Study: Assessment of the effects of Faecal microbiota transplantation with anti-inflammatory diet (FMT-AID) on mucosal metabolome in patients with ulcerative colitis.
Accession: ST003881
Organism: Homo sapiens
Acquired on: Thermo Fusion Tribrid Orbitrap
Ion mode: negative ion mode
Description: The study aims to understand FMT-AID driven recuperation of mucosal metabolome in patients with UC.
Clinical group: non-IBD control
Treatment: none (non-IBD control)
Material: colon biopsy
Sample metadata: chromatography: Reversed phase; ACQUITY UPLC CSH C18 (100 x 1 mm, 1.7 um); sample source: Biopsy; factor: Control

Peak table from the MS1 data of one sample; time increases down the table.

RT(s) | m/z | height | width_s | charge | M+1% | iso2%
116 | 351.072 | 3.2e4 | 7 | - | - | -
116 | 189.000 | 2.9e4 | 9 | - | - | -
116 | 300.953 | 2.9e4 | 7 | - | - | -
116 | 150.019 | 2.7e4 | 9 | - | - | -
116 | 350.886 | 2.6e4 | 7 | - | - | -
116 | 263.040 | 2.2e4 | 9 | - | - | -
116 | 167.021 | 2.0e4 | 9 | - | - | -
116 | 257.994 | 1.8e4 | 11 | - | - | -
116 | 102.020 | 1.6e4 | 16 | - | - | -
118 | 152.023 | 3.1e5 | 11 | - | - | -
118 | 325.043 | 2.5e5 | 16 | 1 | 9 | -
118 | 303.060 | 1.6e5 | 9 | - | - | -
118 | 108.020 | 1.4e5 | 11 | - | - | -
118 | 129.936 | 1.0e5 | 23 | - | - | -
118 | 159.939 | 1.0e5 | 68 | - | - | -
118 | 296.957 | 9.2e4 | 11 | - | - | -
118 | 370.995 | 7.9e4 | 11 | - | - | -
118 | 290.945 | 6.9e4 | 11 | - | - | -
118 | 298.958 | 6.3e4 | 11 | - | - | -
118 | 280.985 | 5.6e4 | 11 | - | - | -
118 | 238.026 | 5.0e4 | 12 | - | - | -
118 | 247.094 | 4.7e4 | 18 | - | - | -
118 | 287.002 | 4.3e4 | 11 | - | - | -
118 | 270.976 | 4.1e4 | 9 | - | - | -
118 | 210.958 | 3.2e4 | 7 | - | - | -
118 | 299.136 | 2.3e4 | 11 | - | - | -
118 | 142.925 | 1.8e4 | 67 | - | - | -
120 | 383.123 | 1.3e5 | 11 | 1 | 18 | -
120 | 151.031 | 6.3e4 | 12 | - | - | -
120 | 300.026 | 5.8e4 | 14 | - | - | -
120 | 325.998 | 4.7e4 | 13 | - | - | -
120 | 161.936 | 3.9e4 | 65 | - | - | -
120 | 327.998 | 3.9e4 | 11 | - | - | -
120 | 196.062 | 2.5e4 | 11 | - | - | -
120 | 151.019 | 2.2e4 | 9 | - | - | -
120 | 590.127 | 2.1e4 | 9 | - | - | -
120 | 162.934 | 1.5e4 | 13 | - | - | -
120 | 192.023 | 1.4e4 | 35 | - | - | -
122 | 322.989 | 9.7e4 | 9 | - | - | -
122 | 324.988 | 9.4e4 | 13 | - | - | -
